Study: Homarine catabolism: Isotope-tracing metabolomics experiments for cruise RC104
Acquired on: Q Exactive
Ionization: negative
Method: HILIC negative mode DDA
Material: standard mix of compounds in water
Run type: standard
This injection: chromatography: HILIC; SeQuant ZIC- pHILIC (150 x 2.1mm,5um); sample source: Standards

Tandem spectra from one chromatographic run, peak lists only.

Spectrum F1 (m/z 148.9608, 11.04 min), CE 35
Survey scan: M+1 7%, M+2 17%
idx|mass|height
1|56.967|12
2|74.993|577
3|90.932|26
4|106.040|19
5|148.961|999

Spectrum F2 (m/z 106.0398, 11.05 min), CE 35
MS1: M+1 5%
idx|mass|height
1|59.995|22
2|64.018|117
3|65.013|135
4|79.029|6
5|103.919|7
6|106.040|999

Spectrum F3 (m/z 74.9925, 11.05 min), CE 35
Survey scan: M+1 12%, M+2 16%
idx|mass|height
1|74.993|999

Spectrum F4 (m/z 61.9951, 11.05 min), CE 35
idx|mass|height
1|61.987|999
2|61.995|240

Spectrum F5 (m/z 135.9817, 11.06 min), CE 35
idx|mass|height
1|63.961|75
2|65.997|55
3|77.964|93
4|79.956|188
5|94.040|70
6|95.024|65
7|96.032|96
8|109.039|94
9|118.040|89
10|135.982|999

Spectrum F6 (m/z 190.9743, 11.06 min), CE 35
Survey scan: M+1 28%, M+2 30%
idx|mass|height
1|90.970|5
2|132.983|11
3|134.981|6
4|150.959|7
5|164.939|16
6|172.964|5
7|190.974|999

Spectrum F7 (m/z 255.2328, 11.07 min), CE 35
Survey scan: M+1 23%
idx|mass|height
1|74.993|9
2|207.948|10
3|229.944|6
4|241.923|9
5|241.935|5
6|242.935|5
7|250.940|7
8|255.233|999

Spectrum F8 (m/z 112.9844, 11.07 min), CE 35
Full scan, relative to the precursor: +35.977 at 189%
idx|mass|height
1|68.995|999
2|112.984|37

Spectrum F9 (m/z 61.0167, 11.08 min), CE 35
idx|mass|height
1|60.992|999

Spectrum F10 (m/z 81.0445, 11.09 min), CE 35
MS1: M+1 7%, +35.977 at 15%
idx|mass|height
1|64.018|46
2|65.013|164
3|81.045|999

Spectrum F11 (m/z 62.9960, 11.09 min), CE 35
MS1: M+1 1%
idx|mass|height
1|60.992|5
2|62.996|999

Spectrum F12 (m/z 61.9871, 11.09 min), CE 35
idx|mass|height
1|61.987|999
2|61.995|235

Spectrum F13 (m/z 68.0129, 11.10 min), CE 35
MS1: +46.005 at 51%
idx|mass|height
1|50.002|346
2|65.997|25
3|68.013|999

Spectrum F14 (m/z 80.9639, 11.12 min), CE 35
idx|mass|height
1|64.018|45
2|65.013|189
3|77.102|7
4|80.964|999

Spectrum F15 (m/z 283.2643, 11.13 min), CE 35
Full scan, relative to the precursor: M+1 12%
idx|mass|height
1|166.054|7
2|190.974|9
3|226.968|8
4|256.947|27
5|283.264|999

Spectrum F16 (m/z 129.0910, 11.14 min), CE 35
idx|mass|height
1|55.386|147
2|56.426|165
3|59.991|163
4|64.822|177
5|73.079|172
6|73.145|166
7|75.753|183
8|81.640|173
9|109.631|183
10|129.091|999

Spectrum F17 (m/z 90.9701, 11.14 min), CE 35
idx|mass|height
1|50.002|53
2|54.060|7
3|59.966|19
4|62.047|6
5|64.018|9
6|70.076|7
7|74.990|159
8|75.961|8
9|90.970|999

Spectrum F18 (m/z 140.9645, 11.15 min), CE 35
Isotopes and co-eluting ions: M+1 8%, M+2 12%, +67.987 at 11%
idx|mass|height
1|63.961|39
2|74.993|999

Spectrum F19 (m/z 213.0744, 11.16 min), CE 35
idx|mass|height
1|63.961|95
2|64.969|215
3|92.049|34
4|93.053|36
5|141.001|41
6|142.004|45
7|147.100|79
8|149.116|127
9|157.015|27
10|213.078|999

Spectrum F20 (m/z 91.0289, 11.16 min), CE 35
idx|mass|height
1|50.002|206
2|56.978|28
3|59.966|99
4|64.987|26
5|65.013|39
6|72.886|30
7|74.990|690
8|75.961|46
9|77.026|31
10|91.029|999

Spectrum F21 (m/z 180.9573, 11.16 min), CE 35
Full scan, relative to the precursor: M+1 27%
idx|mass|height
1|53.946|27
2|59.013|32
3|74.993|999
4|93.033|30
5|101.023|37
6|140.965|490
7|153.019|48
8|158.976|160
9|158.982|27
10|180.958|51

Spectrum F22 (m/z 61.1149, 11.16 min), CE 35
idx|mass|height
1|60.992|999

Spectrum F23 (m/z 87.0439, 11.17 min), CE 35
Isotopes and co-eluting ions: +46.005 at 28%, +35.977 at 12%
idx|mass|height
1|62.565|31
2|67.599|33
3|67.793|30
4|67.937|31
5|69.407|34
6|80.675|30
7|87.044|999

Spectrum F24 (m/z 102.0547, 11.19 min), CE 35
idx|mass|height
1|73.028|655
2|85.028|41
3|102.055|999

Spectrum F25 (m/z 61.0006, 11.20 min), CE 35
idx|mass|height
1|60.992|999

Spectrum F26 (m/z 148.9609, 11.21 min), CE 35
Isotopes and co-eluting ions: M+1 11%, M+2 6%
idx|mass|height
1|65.013|13
2|74.993|597
3|75.993|14
4|90.932|23
5|106.040|13
6|148.961|999

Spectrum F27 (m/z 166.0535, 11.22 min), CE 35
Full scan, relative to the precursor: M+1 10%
idx|mass|height
1|79.956|462
2|80.964|37
3|122.032|12
4|166.054|999

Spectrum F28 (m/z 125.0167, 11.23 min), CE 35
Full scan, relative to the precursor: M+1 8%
idx|mass|height
1|57.974|65
2|98.006|999
3|125.017|310

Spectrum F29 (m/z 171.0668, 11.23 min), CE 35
idx|mass|height
1|65.013|41
2|74.993|471
3|90.970|101
4|91.029|30
5|119.024|25
6|132.056|71
7|132.983|999
8|133.984|26
9|146.035|25
10|154.947|666

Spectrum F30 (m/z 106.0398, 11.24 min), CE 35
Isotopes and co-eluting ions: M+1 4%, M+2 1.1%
idx|mass|height
1|57.889|6
2|59.995|36
3|64.018|110
4|65.013|154
5|67.905|7
6|79.029|7
7|106.040|999
